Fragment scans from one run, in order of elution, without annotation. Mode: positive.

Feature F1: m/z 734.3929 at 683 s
	180.971;2
	260.047;7
	302.219;11
	310.081;4
	348.154;12
	366.153;13
	369.131;62
	370.086;1
	433.204;3
	448.219;20
	464.192;49
	466.207;2
	481.162;9
	482.220;26
	528.159;100
	621.228;44
	621.920;1
	678.335;49
	716.343;3
	717.362;1

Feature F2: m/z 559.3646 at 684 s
	279.240;7
	291.320;5
	301.265;4
	305.298;7
	319.262;7
	333.205;9
	347.258;4
	349.276;5
	357.259;4
	363.302;4
	371.260;5
	375.337;6
	389.344;6
	397.328;4
	403.420;8
	411.367;5
	415.372;8
	417.398;15
	425.378;4
	429.363;11
	431.437;7
	433.387;6
	439.303;4
	443.406;5
	447.278;10
	449.372;5
	461.324;11
	475.397;8
	489.437;6
	503.164;60
	505.471;9
	523.405;47
	540.538;9
	541.413;100
	542.352;6
	550.421;8

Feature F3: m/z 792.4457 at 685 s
	96.080;5
	184.073;4
	260.104;2
	302.250;1
	310.154;2
	366.218;6
	369.182;12
	433.154;2
	448.261;3
	464.255;8
	482.270;2
	528.226;5
	621.309;19
	678.331;4
	734.393;100

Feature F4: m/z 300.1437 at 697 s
	113.958;8
	137.114;14
	147.828;2
	155.075;6
	156.064;1
	157.052;2
	163.100;16
	168.120;9
	170.135;1
	179.106;2
	180.900;4
	186.935;5
	189.071;2
	189.846;5
	202.201;4
	208.099;3
	209.107;4
	214.846;6
	222.149;6
	223.079;9
	236.841;9
	239.121;7
	240.169;4
	241.099;6
	242.239;3
	243.942;19
	254.239;2
	258.288;5
	267.103;1
	268.302;2
	272.206;2
	282.176;22
	283.222;100

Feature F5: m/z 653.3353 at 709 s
	323.128;2
	339.088;3
	353.163;6
	369.118;4
	383.255;4
	391.057;23
	401.147;3
	417.065;3
	447.079;100
	541.176;2
	597.202;44
	621.300;2
	623.287;1

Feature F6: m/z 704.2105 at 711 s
	206.924;6
	223.035;12
	224.063;4
	225.000;10
	266.863;4
	280.927;7
	297.004;5
	297.922;5
	299.079;5
	314.717;6
	317.001;4
	355.063;19
	355.980;10
	357.045;18
	371.116;23
	372.138;22
	372.961;22
	429.021;12
	430.090;21
	430.992;48
	445.032;28
	446.040;38
	447.051;80
	464.111;4
	465.093;4
	505.220;4
	519.141;4
	520.385;4
	521.204;6
	619.262;14
	652.451;4
	653.070;6
	668.964;100
	685.643;4
	686.383;13
	687.225;5

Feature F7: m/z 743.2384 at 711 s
	184.095;24
	195.247;10
	309.195;22
	371.275;25
	409.281;19
	411.374;19
	419.500;11
	455.213;16
	460.287;16
	498.361;14
	511.301;10
	521.321;18
	523.370;19
	553.510;10
	565.399;14
	580.071;15
	581.150;12
	588.107;14
	593.190;11
	607.195;38
	617.475;24
	628.415;31
	631.450;43
	644.869;15
	658.200;28
	669.598;15
	678.059;11
	681.333;16
	683.257;51
	685.013;13
	687.255;62
	707.507;25
	708.912;13
	713.481;22
	724.749;38
	725.590;100

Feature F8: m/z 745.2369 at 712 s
	175.034;8
	184.000;34
	223.112;7
	236.941;9
	361.233;9
	369.158;10
	429.175;11
	460.898;13
	539.186;8
	587.178;13
	602.505;20
	605.422;7
	609.542;9
	615.171;6
	621.067;6
	625.502;34
	630.502;8
	647.443;7
	650.962;10
	656.304;7
	660.057;22
	661.079;32
	671.342;17
	685.384;54
	687.325;10
	689.248;48
	699.284;12
	700.931;5
	703.070;7
	709.600;31
	712.651;5
	714.613;10
	718.177;6
	726.708;25
	727.520;100
	728.513;16

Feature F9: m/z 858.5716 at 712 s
	614.391;1
	722.425;2
	723.038;2
	727.922;2
	746.025;5
	760.431;4
	761.343;2
	770.492;1
	771.833;2
	773.173;5
	774.117;1
	776.125;2
	792.804;1
	795.201;2
	798.451;2
	801.257;15
	802.312;100
	803.118;1
	839.711;1
	840.526;5
	841.343;1
	858.566;8

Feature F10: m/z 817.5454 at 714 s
	219.152;10
	538.319;1
	574.833;2
	576.220;100
	630.439;2
	632.209;100
	633.218;1
	687.696;3
	688.358;12
	800.618;1

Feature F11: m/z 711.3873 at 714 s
	126.056;17
	154.965;15
	156.109;17
	225.768;19
	227.198;20
	238.744;15
	250.037;15
	283.109;52
	293.942;16
	313.835;19
	326.219;17
	339.169;39
	375.861;17
	538.289;19
	597.271;54
	626.307;31
	626.420;52
	653.337;100
	677.037;15

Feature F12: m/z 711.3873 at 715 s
	227.141;1
	392.787;1
	597.300;1
	617.112;1
	625.370;2
	626.286;11
	653.232;100
	654.040;2
	692.834;2
	693.515;3

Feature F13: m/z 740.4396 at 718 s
	228.089;1
	309.227;5
	414.884;2
	423.264;1
	452.166;2
	453.266;1
	547.313;5
	559.012;1
	604.001;1
	610.250;2
	619.296;6
	620.379;2
	622.495;1
	624.260;2
	640.353;1
	642.471;1
	652.218;4
	653.246;100
	655.094;10
	666.600;4
	672.823;1
	678.750;1
	679.640;1
	680.423;4
	681.538;3
	682.377;4
	683.358;2
	683.984;2
	695.586;1
	702.888;1
	704.453;3
	705.463;2
	713.464;1
	721.458;5
	722.418;12
	723.473;11

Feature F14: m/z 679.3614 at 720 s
	177.109;20
	232.124;19
	307.214;40
	311.099;8
	363.201;17
	379.217;6
	385.203;23
	409.458;8
	421.346;18
	422.943;18
	461.095;36
	506.430;31
	549.391;38
	560.519;21
	574.127;36
	594.551;21
	601.740;25
	617.662;17
	619.151;11
	621.056;7
	621.801;12
	623.838;16
	635.247;13
	644.235;14
	651.579;21
	661.267;93
	662.473;100

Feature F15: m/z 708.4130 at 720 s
	184.042;9
	185.211;1
	397.313;3
	417.264;2
	438.348;1
	448.181;1
	496.254;2
	508.530;1
	621.221;100
	622.195;16
	623.181;2
	629.543;1
	644.111;1
	648.462;1
	673.342;3
	688.968;1
	690.368;22
	691.346;1

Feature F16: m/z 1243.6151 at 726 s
	397.103;1
	433.177;1
	434.124;1
	454.132;1
	509.182;1
	510.162;1
	511.151;1
	565.243;2
	566.241;2
	567.133;2
	621.197;56
	622.223;100
	623.241;61

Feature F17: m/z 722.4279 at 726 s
	167.096;5
	183.975;7
	255.132;10
	306.239;5
	312.095;4
	368.077;4
	385.204;8
	387.326;5
	408.356;6
	460.307;10
	469.842;4
	471.071;39
	503.386;7
	505.099;19
	512.416;6
	513.423;12
	550.090;8
	580.261;5
	587.155;8
	590.397;5
	605.532;12
	621.255;34
	621.902;5
	635.040;14
	654.261;4
	659.207;36
	660.473;9
	662.401;23
	676.460;21
	679.150;13
	680.338;8
	681.381;11
	687.378;4
	693.334;4
	705.368;100
	706.400;12

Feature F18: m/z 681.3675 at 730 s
	244.215;3
	256.280;2
	262.255;14
	263.180;4
	361.163;5
	381.144;2
	419.128;9
	436.808;4
	461.000;6
	471.852;3
	489.105;2
	500.410;16
	501.368;13
	503.422;3
	512.303;2
	518.504;10
	519.353;2
	561.468;3
	567.277;2
	595.177;2
	596.083;2
	605.265;3
	617.330;4
	618.277;3
	620.499;5
	621.195;50
	622.276;100
	625.269;6
	636.637;4
	639.202;9
	646.100;3
	654.368;2
	662.302;7
	663.192;4
	673.262;3
	681.358;6

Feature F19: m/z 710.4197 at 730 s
	173.207;3
	229.061;2
	265.153;6
	271.274;4
	413.315;2
	432.249;3
	468.213;3
	507.422;3
	533.323;4
	548.598;2
	552.569;4
	563.130;6
	569.198;3
	570.561;5
	597.358;3
	604.513;6
	605.507;2
	621.400;100
	622.353;49
	623.411;87
	624.299;4
	625.385;45
	626.037;2
	627.349;3
	636.379;12
	643.431;3
	644.305;5
	650.149;5
	651.391;12
	653.984;6
	655.380;3
	676.426;8
	683.254;24
	691.673;5
	693.105;30
	701.796;23

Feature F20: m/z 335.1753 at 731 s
	181.121;1
	192.990;3
	197.226;2
	205.048;3
	213.160;7
	215.131;7
	223.170;23
	231.184;1
	243.288;45
	249.197;1
	253.210;4
	255.248;1
	271.213;27
	277.248;13
	279.132;100
	281.134;7
	283.135;4
	295.235;2
	305.220;3
	317.383;5

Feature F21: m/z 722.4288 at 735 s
	177.045;4
	181.075;7
	221.142;5
	269.133;5
	306.262;17
	321.291;5
	335.229;4
	388.146;6
	404.192;5
	405.846;7
	498.341;4
	503.418;7
	510.571;6
	546.692;5
	549.362;4
	551.521;5
	574.431;5
	586.336;13
	591.422;4
	594.845;6
	602.430;6
	603.170;6
	620.349;9
	621.388;7
	623.257;10
	624.388;6
	637.355;27
	659.107;22
	661.535;9
	663.386;6
	664.240;9
	665.530;5
	687.864;4
	704.274;49
	705.498;100
	706.853;7

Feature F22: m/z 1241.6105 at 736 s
	271.244;2
	508.989;3
	527.258;3
	565.111;5
	620.695;10
	621.343;100
	644.562;2
	645.304;1
	821.592;2
	929.274;2
	955.062;5
	984.272;1
	1018.261;3
	1071.175;5
	1074.870;4
	1106.191;2
	1121.819;3
	1143.212;3
	1156.385;16
	1198.385;3
	1223.154;2

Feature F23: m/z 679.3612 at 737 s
	175.113;13
	207.096;27
	328.712;20
	343.090;7
	349.395;14
	361.178;24
	375.194;48
	391.139;19
	392.191;27
	419.273;16
	424.407;11
	432.414;19
	489.316;19
	491.177;18
	549.300;11
	567.418;5
	606.378;22
	617.921;14
	618.955;15
	633.608;33
	635.675;45
	643.801;5
	645.454;8
	661.487;100
	662.457;62
	679.358;3

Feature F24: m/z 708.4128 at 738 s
	164.970;3
	197.065;3
	312.355;12
	384.305;4
	385.107;3
	409.033;3
	423.405;3
	464.286;8
	492.390;12
	494.515;7
	550.293;6
	560.534;3
	562.281;4
	569.194;5
	571.959;6
	575.573;6
	576.268;4
	579.419;11
	588.311;4
	592.273;6
	610.237;6
	610.871;5
	621.227;100
	622.162;21
	622.989;11
	627.302;9
	635.421;10
	645.311;3
	647.634;8
	649.043;30
	650.251;4
	663.115;11
	664.235;16
	665.293;5
	690.233;31
	691.517;28

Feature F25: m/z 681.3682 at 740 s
	174.140;5
	175.815;5
	185.935;6
	211.069;5
	250.250;7
	251.037;6
	262.253;100
	263.256;37
	410.329;5
	428.836;4
	453.844;5
	500.487;8
	503.583;4
	509.147;5
	513.497;5
	622.320;6
	667.890;4
	668.195;5

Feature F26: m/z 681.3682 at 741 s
	262.190;100
	263.174;41
	265.198;6
	277.194;5
	395.095;7
	401.408;7
	435.222;5
	475.302;5
	488.459;6
	489.578;5
	491.294;10
	500.505;80
	501.511;52
	502.408;8
	503.517;14
	518.498;32
	519.525;32
	523.431;7
	546.881;16
	551.031;12
	576.072;6
	583.351;6
	595.727;14
	596.409;15
	597.061;11
	607.306;8
	618.421;9
	621.306;29
	622.366;21
	623.269;22
	625.420;7
	637.398;5
	645.377;5
	663.627;30
	664.507;15
	672.854;17

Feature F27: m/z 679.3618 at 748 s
	159.934;6
	212.260;6
	213.149;5
	261.202;5
	293.241;8
	323.137;5
	345.143;6
	360.705;6
	361.699;7
	378.253;6
	407.178;7
	426.203;5
	439.418;6
	473.380;7
	543.170;15
	547.392;11
	559.324;9
	565.375;5
	567.261;6
	575.339;6
	591.338;20
	593.434;5
	594.357;6
	599.397;5
	603.578;5
	605.477;16
	619.252;37
	620.000;8
	621.291;32
	623.462;13
	633.423;8
	643.564;8
	660.854;19
	661.563;53
	662.409;100
	670.640;6

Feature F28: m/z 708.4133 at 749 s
	328.919;16
	367.243;11
	445.352;9
	462.424;10
	490.996;10
	518.373;10
	532.525;13
	541.143;9
	544.597;10
	549.564;7
	563.028;10
	568.267;8
	572.170;8
	576.617;10
	578.241;19
	592.563;13
	605.696;7
	621.270;100
	622.485;52
	623.436;81
	626.542;14
	628.655;13
	631.355;7
	636.554;12
	645.456;23
	646.426;17
	648.135;51
	649.023;15
	650.431;26
	663.401;14
	665.118;8
	676.447;27
	689.573;42
	690.408;66
	691.500;74
	695.409;13

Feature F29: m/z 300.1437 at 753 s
	72.097;5
	93.080;6
	106.055;7
	122.073;7
	137.155;8
	147.020;10
	152.090;8
	154.034;5
	159.088;4
	164.874;2
	167.194;2
	183.155;20
	195.151;6
	199.208;5
	200.140;27
	211.188;5
	218.130;3
	224.117;13
	226.214;4
	236.103;2
	240.203;29
	241.041;21
	255.283;1
	256.192;8
	258.232;43
	264.265;14
	268.228;3
	272.130;2
	282.200;74
	283.313;100
	284.088;4

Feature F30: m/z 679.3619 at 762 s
	251.116;14
	255.166;10
	317.097;6
	343.233;6
	353.365;6
	433.280;9
	463.418;7
	491.242;10
	492.416;7
	505.330;7
	514.901;10
	519.269;9
	536.893;7
	543.309;18
	543.929;13
	547.371;6
	549.363;13
	560.757;7
	567.206;9
	581.267;14
	584.894;9
	591.519;7
	594.242;21
	605.387;11
	618.498;9
	619.355;28
	620.820;13
	621.426;45
	623.386;37
	631.477;11
	633.427;16
	635.700;13
	647.441;6
	660.815;28
	661.460;100
	662.423;84

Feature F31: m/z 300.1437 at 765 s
	81.007;20
	90.105;7
	114.016;10
	114.988;5
	123.925;3
	145.139;4
	151.159;6
	161.085;2
	163.150;11
	164.071;7
	167.989;19
	169.061;5
	171.118;17
	173.042;5
	183.813;3
	186.171;1
	194.074;10
	197.014;5
	199.096;33
	205.088;7
	209.015;4
	214.172;4
	223.074;16
	225.176;10
	240.037;26
	241.973;13
	257.133;13
	258.167;9
	263.734;13
	268.137;16
	272.328;5
	279.728;17
	282.155;70
	283.196;100

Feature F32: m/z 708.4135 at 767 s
	319.666;7
	432.156;8
	437.210;100
	438.221;8
	463.428;7
	524.503;10
	547.959;9
	561.453;9
	572.099;12
	573.002;9
	577.533;8
	578.456;17
	584.775;7
	594.725;9
	611.126;14
	620.407;7
	621.449;42
	622.631;19
	623.425;54
	624.240;8
	626.614;10
	643.214;7
	647.535;9
	648.469;22
	649.545;13
	650.459;11
	651.256;13
	661.411;8
	663.678;8
	666.636;7
	672.687;11
	673.575;8
	689.717;14
	690.766;42
	691.601;27
	693.824;7

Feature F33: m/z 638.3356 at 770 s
	222.244;4
	229.944;5
	310.904;4
	312.089;4
	337.351;6
	364.304;4
	367.435;5
	384.282;5
	431.144;12
	432.213;27
	478.336;4
	490.451;5
	494.157;4
	502.137;7
	503.296;7
	504.346;4
	519.374;3
	524.032;4
	526.416;6
	543.754;5
	553.071;9
	553.979;6
	575.694;4
	576.373;4
	577.771;5
	578.420;4
	580.318;8
	581.221;23
	582.264;100
	585.641;8
	594.333;5
	603.571;17
	620.778;37
	621.505;31
	629.496;26
	630.185;6

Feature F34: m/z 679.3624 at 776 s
	211.002;9
	221.269;7
	292.234;5
	307.040;5
	313.319;6
	391.179;6
	487.014;7
	491.433;6
	513.143;10
	537.471;6
	543.187;10
	549.359;8
	564.920;11
	567.220;16
	573.470;6
	585.051;5
	590.431;7
	591.580;9
	593.033;7
	594.279;15
	597.152;6
	603.464;6
	605.397;15
	607.291;6
	610.817;6
	615.321;11
	619.316;28
	621.203;37
	623.435;20
	631.413;9
	633.420;15
	638.124;6
	642.921;7
	656.888;7
	661.332;86
	662.504;100

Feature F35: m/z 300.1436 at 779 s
	98.069;9
	113.867;3
	122.972;9
	127.091;8
	138.977;5
	169.167;8
	170.114;4
	211.236;8
	218.205;16
	224.253;4
	240.966;22
	242.100;11
	244.989;35
	247.310;10
	255.186;33
	259.054;14
	264.282;4
	268.231;19
	269.270;13
	272.295;13
	274.976;6
	280.245;18
	282.218;59
	283.260;100

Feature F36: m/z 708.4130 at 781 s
	227.172;6
	299.183;10
	335.129;9
	342.139;5
	433.215;5
	435.419;6
	437.272;8
	438.163;6
	518.362;12
	534.326;11
	560.136;9
	562.725;6
	563.529;7
	565.245;6
	572.542;15
	573.348;14
	578.308;7
	590.321;9
	594.190;5
	621.220;23
	623.146;100
	624.021;18
	626.192;7
	631.614;6
	632.457;6
	634.421;10
	636.436;6
	644.566;5
	645.363;11
	648.465;30
	650.255;10
	651.165;12
	663.579;9
	673.417;6
	690.190;51
	691.279;39

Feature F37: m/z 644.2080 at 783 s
	93.911;68
	102.948;74
	144.048;79
	149.834;83
	215.141;81
	222.042;85
	307.783;78
	424.790;77
	464.760;75
	480.531;83
	518.603;85
	578.979;72
	640.076;100

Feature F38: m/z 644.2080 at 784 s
	206.914;5
	208.166;3
	209.955;2
	223.062;3
	225.101;3
	235.053;3
	355.072;8
	356.113;6
	357.043;19
	371.157;19
	372.164;6
	373.159;40
	375.238;2
	389.283;2
	405.294;4
	445.280;8
	447.030;24
	459.280;6
	508.124;6
	521.184;2
	556.607;2
	558.966;5
	560.010;3
	579.007;8
	581.304;2
	584.158;4
	585.210;4
	586.406;3
	593.025;3
	595.024;100
	598.060;2
	600.643;3
	609.200;16
	625.712;6
	626.502;19
	627.445;22

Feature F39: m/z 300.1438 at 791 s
	100.074;3
	121.164;12
	124.987;3
	126.852;3
	143.024;3
	150.927;2
	154.089;1
	164.963;1
	167.101;2
	168.042;9
	169.006;2
	193.127;5
	198.223;3
	199.171;3
	200.226;4
	206.031;9
	208.015;4
	211.120;10
	212.127;10
	215.092;6
	215.855;5
	238.208;18
	240.059;3
	241.006;3
	242.056;11
	254.031;12
	258.157;10
	259.046;5
	264.060;4
	265.980;9
	272.192;16
	277.102;10
	282.102;38
	283.112;100

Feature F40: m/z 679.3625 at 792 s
	345.106;5
	413.228;6
	433.681;6
	459.269;5
	493.422;7
	503.420;7
	505.324;7
	533.312;5
	543.140;21
	543.889;7
	547.476;10
	549.158;8
	558.683;7
	559.304;5
	565.386;8
	573.218;6
	576.474;5
	593.798;16
	594.543;7
	597.655;5
	605.304;8
	616.179;6
	617.377;6
	619.336;41
	621.466;28
	623.390;27
	631.129;9
	633.495;6
	639.113;6
	641.160;9
	643.513;7
	647.435;6
	652.881;6
	660.686;19
	661.480;100
	662.425;87

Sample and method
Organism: Homo sapiens
Mass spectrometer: LTQ Velos ETD
Method: LC-MS/MS lipidomics positive mode
Material: blood plasma
Clinical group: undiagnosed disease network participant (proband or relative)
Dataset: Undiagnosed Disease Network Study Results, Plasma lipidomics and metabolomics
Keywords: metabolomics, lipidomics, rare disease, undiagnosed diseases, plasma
